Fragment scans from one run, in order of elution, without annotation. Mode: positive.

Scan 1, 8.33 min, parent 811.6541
# > 70 %
98.974 184.085 301.244 323.994 346.018 356.268 371.156 371.270 435.253 441.354 507.443 535.468 600.586 712.996 715.023 771.811 775.946 798.906
# 30–70 %
199.952 281.045 293.734 327.027 346.113 463.020 514.250 702.972 725.474 773.710

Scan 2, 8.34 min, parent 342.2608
# > 70 %
342.264
# 10–30 %
283.176
# ≤ 10 %
95.041 97.008 97.070 106.966 110.115 111.105 111.971 112.086 264.278 265.262 282.943 284.195 287.249 290.255 301.206 305.709 319.029 319.156 322.242 323.245 325.253 326.267 340.118

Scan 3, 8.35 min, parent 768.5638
# > 70 %
627.529 768.562
# 30–70 %
628.543
# 10–30 %
346.016 629.517 630.529 690.974 766.534
# ≤ 10 %
95.077 107.090 109.093 236.106 259.977 294.112 298.013 323.994 358.015 414.284 456.973 473.679 481.249 482.310 485.232 510.885 556.251 624.462 625.912 626.541

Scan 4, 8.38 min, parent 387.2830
# > 70 %
97.061 302.012
# 30–70 %
105.056 133.097 161.130 264.155 279.998 323.991 333.140 368.985 369.220
# 10–30 %
51.074 102.883 129.064 169.098 242.027 265.968 281.188 289.225 305.215 323.238 337.009 337.238 341.115 342.086 345.966 351.007 351.203

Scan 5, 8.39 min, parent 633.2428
# > 70 %
633.251
# 10–30 %
299.144
# ≤ 10 %
136.064 240.073 249.769 264.976 265.985 271.146 278.115 283.086 286.130 288.151 300.150 302.117 303.235 327.137 347.006 369.124 400.943 401.354 405.937 407.931 412.207 429.156 455.365 494.205 598.242 598.458

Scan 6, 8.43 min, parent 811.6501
# > 70 %
811.648
# 30–70 %
104.107 124.991 345.998
# 10–30 %
130.987 184.070 185.077 265.754 284.090 294.687 315.092 326.986 329.134 346.124 362.178 469.180 507.375 547.223 576.653 582.264 614.879 626.948 652.996 669.960 686.862 713.964 768.182 793.631

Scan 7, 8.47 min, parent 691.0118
# > 70 %
647.018
# 30–70 %
346.006 603.034
# 10–30 %
104.108 112.118 115.077 120.085 141.095 316.115 347.022 368.021 391.206 411.983 420.823 503.148 541.027 543.205 601.072 633.253 648.028 679.409 688.467 689.510
# ≤ 10 %
341.075 357.938 548.521 586.051 644.992

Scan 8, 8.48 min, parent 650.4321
# > 70 %
339.400 346.000 450.169 648.497
# 30–70 %
98.982 267.170 269.088 301.964 312.924 316.713 333.136 335.151 345.911 363.869 365.250 367.233 388.162 453.334 464.184 473.315 479.821 505.343 512.193 566.215 582.272 588.031 608.068 631.021

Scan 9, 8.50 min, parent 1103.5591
# > 70 %
758.571
# 30–70 %
529.066 1103.557
# 10–30 %
111.077 130.108 138.052 184.073 185.069 315.086 331.167 344.275 529.311 531.400 683.654 748.451 759.571 759.837 760.555 780.538 781.542 784.570 786.564 1101.547
# ≤ 10 %
294.061 628.840 650.439 713.909 751.555

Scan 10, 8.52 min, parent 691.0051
# > 70 %
647.023
# 30–70 %
98.980 112.097 124.996 184.068 302.020 320.821 346.014 631.079
# 10–30 %
95.075 293.115 303.940 334.223 340.936 344.005 345.042 347.029 349.957 356.264 449.954 454.983 488.260 507.513 603.054 605.035 645.046 648.017 655.239

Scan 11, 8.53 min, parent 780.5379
# > 70 %
780.542
# 10–30 %
124.990 184.094 301.999 721.460 722.466 759.789
# ≤ 10 %
97.060 123.081 344.152 367.988 382.021 389.994 395.213 407.978 408.083 450.317 539.533 579.253 584.237 588.183 597.454 613.930 673.460 697.082 723.443 758.560 759.556

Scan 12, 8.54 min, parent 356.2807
# > 70 %
297.214
# 30–70 %
341.996
# 10–30 %
95.081 97.072 132.984 149.838 158.940 313.286 314.330 326.150 327.277 332.286 337.225
# ≤ 10 %
209.153 297.890 341.267 342.181

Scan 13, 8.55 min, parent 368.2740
# > 70 %
264.987 323.997
# 30–70 %
124.985 309.217 366.260
# 10–30 %
255.179 270.028 306.007 307.124 310.194 314.231 316.830 321.032 327.898 354.014
# ≤ 10 %
281.016 287.173 320.327 343.025 350.066

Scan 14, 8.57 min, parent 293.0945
# > 70 %
132.058
# 30–70 %
56.040 105.064 160.052 293.091
# 10–30 %
71.880 113.953 114.047 116.068

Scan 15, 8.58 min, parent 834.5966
# > 70 %
426.457 575.480 576.512
# 30–70 %
104.100 365.988 436.917 448.184 506.958 554.300 557.446 574.333 577.523 591.990 650.514 661.450 722.202 736.512 759.575 762.895 780.595 795.258 796.100 813.041 816.580
# 10–30 %
259.194 470.018 690.996 791.870

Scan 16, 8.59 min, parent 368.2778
# > 70 %
368.276
# 30–70 %
264.985 324.001
# 10–30 %
98.987 144.101 280.018 309.209 324.994 351.230 360.948
# ≤ 10 %
104.100 264.263 266.139 273.271 296.238 307.187 310.202 315.792 316.840 322.294 323.795 324.169 324.732 332.186 348.321 349.154 352.313 366.274

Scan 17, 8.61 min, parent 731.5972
# > 70 %
731.591
# 10–30 %
125.000 712.987 729.591
# ≤ 10 %
97.071 98.982 102.091 113.125 184.080 251.168 264.271 264.987 321.014 322.960 324.076 367.984 383.951 393.296 468.026 485.026 535.194 607.042 625.020 637.506 668.997 686.550 712.558 728.496

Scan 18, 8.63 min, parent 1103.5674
# > 70 %
758.572 759.578 1103.558
# 30–70 %
529.071 780.535
# 10–30 %
348.009 527.083 530.077 542.491 575.479 597.468 613.490 703.574 721.492 722.492 725.535 756.560 760.564 762.636 781.538 782.536 808.607 809.612 833.553 834.581 1005.087 1033.039 1101.586

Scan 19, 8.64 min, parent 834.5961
# > 70 %
124.083 125.013 432.509 502.300 577.221 577.515
# 30–70 %
337.258 341.305 439.144 493.769 536.356 575.492 576.524 581.285 595.313 597.919 603.780 655.281 681.630 691.258 778.247 789.937 801.612 816.557 829.790
# 10–30 %
414.128 513.928 522.219

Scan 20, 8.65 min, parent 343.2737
# > 70 %
112.102 302.030
# 30–70 %
97.071 132.979 285.205 286.210 300.034 326.252
# 10–30 %
93.065 95.082 97.969 98.973 99.084 109.097 111.106 117.033 119.973 130.955 256.026 258.002 265.289 283.194 295.048 298.274 301.013 307.230 308.236 325.268

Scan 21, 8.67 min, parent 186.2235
# > 70 %
130.154
# 10–30 %
128.133 131.154

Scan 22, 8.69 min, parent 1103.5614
# > 70 %
529.071 758.573
# 30–70 %
759.578 1103.552
# 10–30 %
315.072 530.073 583.186 597.476 598.476 622.386 760.565 780.567 781.562 784.552 786.579 808.571 876.547 1055.984 1101.548
# ≤ 10 %
279.252 407.996 580.356 586.214 597.117 703.554 714.461 730.964 844.855

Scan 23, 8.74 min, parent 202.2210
# > 70 %
142.161
# 30–70 %
100.109
# 10–30 %
109.043
# ≤ 10 %
95.083 143.156

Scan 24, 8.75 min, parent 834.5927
# > 70 %
834.584
# 30–70 %
125.000 126.040 575.486 577.520 628.475
# 10–30 %
104.102 142.952 193.021 324.001 341.293 345.969 367.971 443.241 490.093 492.048 541.404 576.525 610.905 645.306 664.642 669.931 677.984 745.187 758.874 768.227 780.562 784.484

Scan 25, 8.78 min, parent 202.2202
# > 70 %
142.155
# 10–30 %
100.115 146.168
# ≤ 10 %
97.977 100.058 101.073 139.847

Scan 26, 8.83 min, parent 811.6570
# > 70 %
811.657
# 30–70 %
124.996
# 10–30 %
104.102 184.076 535.397 605.912 758.946
# ≤ 10 %
86.087 105.087 128.060 185.081 262.238 264.254 345.989 346.998 434.334 462.474 519.381 531.154 546.012 578.191 618.171 623.523 695.391 701.290 761.918 777.931 791.873

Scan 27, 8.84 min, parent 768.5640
# > 70 %
627.529
# 30–70 %
628.539
# 10–30 %
629.539
# ≤ 10 %
95.079 98.980 105.063 107.079 109.080 124.993 184.075 287.258 330.297 331.296 356.262 395.306 422.438 433.937 483.326 529.395 535.382 625.521 626.536 626.949 630.570 749.495 758.559 759.543 766.576

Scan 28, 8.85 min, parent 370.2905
# > 70 %
370.295
# 10–30 %
311.211
# ≤ 10 %
85.027 97.057 101.053 105.060 107.106 109.096 129.130 144.116 219.847 264.994 265.990 266.984 269.217 280.003 290.987 309.203 310.898 324.027 324.346 326.013 329.324 338.673 362.708 368.292

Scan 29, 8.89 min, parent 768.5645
# > 70 %
627.530 768.573
# 30–70 %
628.529
# 10–30 %
629.550
# ≤ 10 %
95.078 104.098 105.067 119.086 120.085 121.106 125.003 184.069 185.067 269.228 287.028 311.314 356.253 392.331 430.881 464.285 518.297 625.518 625.729 626.538 627.730 630.569 726.573 766.564

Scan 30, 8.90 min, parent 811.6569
# > 70 %
811.648
# 10–30 %
124.993 184.078
# ≤ 10 %
86.107 104.126 292.095 346.011 385.273 398.309 399.182 468.362 475.356 502.311 508.368 509.973 513.241 545.355 607.695 630.806 663.004 691.312 761.953 771.673 778.435 794.597 794.987 796.364 797.635

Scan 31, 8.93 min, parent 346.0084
# > 70 %
302.017
# 30–70 %
112.094
# 10–30 %
97.070 99.088 303.021 346.005
# ≤ 10 %
84.955 91.049 98.082 99.990 101.964 110.076 111.092 113.960 114.004 114.107 116.971 138.134 142.999 148.980 149.969 154.009 157.974 258.029 291.179 300.018 326.238 327.183

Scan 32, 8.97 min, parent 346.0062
# > 70 %
112.094 302.017
# 10–30 %
97.064 98.075 99.087 111.093 258.018 303.018
# ≤ 10 %
84.956 90.945 96.954 110.084 113.102 115.964 117.984 127.979 130.965 131.955 132.982 134.998 136.055 157.000 166.027 172.029 186.009 313.240 326.267 328.257

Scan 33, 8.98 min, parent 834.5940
# > 70 %
834.587
# 30–70 %
105.118
# 10–30 %
98.977 116.063 278.183 302.019 324.005 374.165 406.244 435.968 484.469 544.334 576.499 577.499 578.528 634.972 646.627 700.490 715.187 760.572 802.375
# ≤ 10 %
368.000 575.039 719.258 802.863 830.754 830.911 831.994

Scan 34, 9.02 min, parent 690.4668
# > 70 %
690.464
# ≤ 10 %
98.986 114.090 124.992 125.994 184.077 285.249 291.087 310.917 315.056 344.124 345.871 346.027 367.978 473.164 482.354 506.726 547.496 557.894 560.153 563.122 574.156 594.094 646.998 648.056 665.137 686.982 688.459

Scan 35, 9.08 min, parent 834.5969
# > 70 %
834.604
# 30–70 %
575.495 576.503
# 10–30 %
104.102 147.976 174.791 184.096 305.112 339.278 448.282 547.938 553.995 572.321 577.546 765.391 778.057 781.516
# ≤ 10 %
98.968 327.006 367.933 438.926 468.260 651.466 652.777 693.508 722.469 728.509 808.555

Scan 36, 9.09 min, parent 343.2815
# > 70 %
111.090 112.097 302.014
# 30–70 %
99.091 258.036 325.246
# 10–30 %
92.045 114.992 117.004 124.995 174.013 256.025 264.269 283.195 300.045 301.214 306.155 315.081 327.091
# ≤ 10 %
109.118 123.109 264.073 265.926 266.725 274.879 325.718 341.342

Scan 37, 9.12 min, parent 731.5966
# > 70 %
731.593
# 30–70 %
729.593
# 10–30 %
104.104 124.997 184.078
# ≤ 10 %
98.080 98.977 112.091 117.081 146.976 185.077 261.031 337.274 338.294 353.151 354.924 392.281 468.297 514.083 559.491 582.066 589.527 668.995 711.609 712.594 712.986 713.590 728.509

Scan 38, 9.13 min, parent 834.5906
# > 70 %
834.585
# 10–30 %
104.113 124.992 421.165 459.194 465.926 497.246 514.657 527.060 529.358 575.540 576.518 577.521 635.353 657.388 695.582 775.567 777.427
# ≤ 10 %
87.089 94.050 311.176 407.824 490.088 578.506 649.074 655.538 725.692 830.623

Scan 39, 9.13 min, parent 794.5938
# > 70 %
794.602
# 10–30 %
133.102 293.089 346.007 655.570 656.509 738.451 780.519
# ≤ 10 %
104.097 124.998 146.975 311.260 317.104 327.358 334.286 358.304 452.274 519.408 528.383 635.480 651.496 657.525 697.521 725.626 737.423 751.536 761.355 776.490

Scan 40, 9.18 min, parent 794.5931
# > 70 %
794.595
# 10–30 %
124.998 262.278 345.953 431.114 653.563 654.546 737.449 738.466 780.592 788.960
# ≤ 10 %
98.979 105.064 184.088 236.218 264.269 295.220 350.073 354.359 354.992 367.321 502.302 510.372 588.362 655.565 721.475 758.552 781.541

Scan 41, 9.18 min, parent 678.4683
# > 70 %
678.461
# 10–30 %
125.000 676.456
# ≤ 10 %
105.106 184.099 313.273 333.184 345.995 347.008 368.004 480.229 482.272 483.237 519.151 524.368 537.491 540.310 541.337 619.201 626.374 630.343 632.086 661.466 668.822 671.561 674.012 675.402 676.649

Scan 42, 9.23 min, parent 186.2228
# > 70 %
130.159
# 10–30 %
131.157 186.221
# ≤ 10 %
130.065

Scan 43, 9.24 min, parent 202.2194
# > 70 %
100.104 142.156
# 30–70 %
101.107
# 10–30 %
130.160 143.175
# ≤ 10 %
142.039 182.191

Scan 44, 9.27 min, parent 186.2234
# > 70 %
130.155
# 30–70 %
186.226
# 10–30 %
128.138 131.157

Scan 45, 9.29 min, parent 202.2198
# > 70 %
100.106 142.163
# 10–30 %
95.069 98.106 102.079 143.159 144.139 146.187 173.914 184.202 200.201
# ≤ 10 %
147.862

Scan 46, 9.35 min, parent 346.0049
# > 70 %
302.021
# 30–70 %
112.099 258.030
# 10–30 %
95.055 97.070 98.969 99.086 101.050 111.107 116.979 129.013 201.801 230.003 243.976 285.228 303.018
# ≤ 10 %
111.962 113.092 114.966 115.019 116.051 131.978 134.978 213.008 240.921 264.258 309.241 316.993

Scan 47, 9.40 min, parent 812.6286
# > 70 %
812.633
# 10–30 %
104.100 124.995 185.086 325.081 520.334
# ≤ 10 %
184.101 334.155 383.363 387.901 431.844 502.340 516.191 521.337 523.361 584.491 703.621 720.876 727.923 752.240 758.575 796.537 796.672 808.251 808.464 808.701 809.935 811.063

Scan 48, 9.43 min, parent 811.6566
# > 70 %
811.656
# 30–70 %
124.999
# 10–30 %
98.979 104.104 184.069 521.377
# ≤ 10 %
145.082 328.309 345.991 363.975 443.246 482.310 484.268 491.140 506.371 518.266 519.500 520.383 561.231 566.328 629.528 630.536 758.540 769.555 777.576 796.747 804.726 807.987

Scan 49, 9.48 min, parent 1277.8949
# > 70 %
520.337 758.566
# 30–70 %
759.568 1277.896
# 10–30 %
104.105 521.339
# ≤ 10 %
184.074 494.324 496.350 502.326 503.328 521.044 521.114 522.342 534.343 703.409 756.544 757.560 760.570 761.576 772.585 861.656 1275.906

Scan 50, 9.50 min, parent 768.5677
# > 70 %
627.534
# 30–70 %
628.527
# 10–30 %
124.999 184.068 629.532 766.562
# ≤ 10 %
91.042 95.081 98.977 104.104 119.088 131.085 286.274 330.275 341.311 343.296 414.030 542.470 625.508 626.513 626.699 627.152 630.599 705.598 758.550 759.565 761.479 765.567

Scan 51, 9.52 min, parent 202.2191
# > 70 %
142.159
# 30–70 %
100.108 143.157
# 10–30 %
142.845 146.162
# ≤ 10 %
144.045

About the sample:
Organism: Homo sapiens
Acquired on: micrOTOF-Q II
Study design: Metabolomics and lipidomics of cells infected with SARS-CoV-2 to find biomarkers of the inflammatory condition.
Sample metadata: method: HPLC-MS, micrOTOF-Q II
Project: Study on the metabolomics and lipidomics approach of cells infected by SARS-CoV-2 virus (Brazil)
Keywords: mass spectrometry, metabolomics, lipidomics, SARS-CoV-2
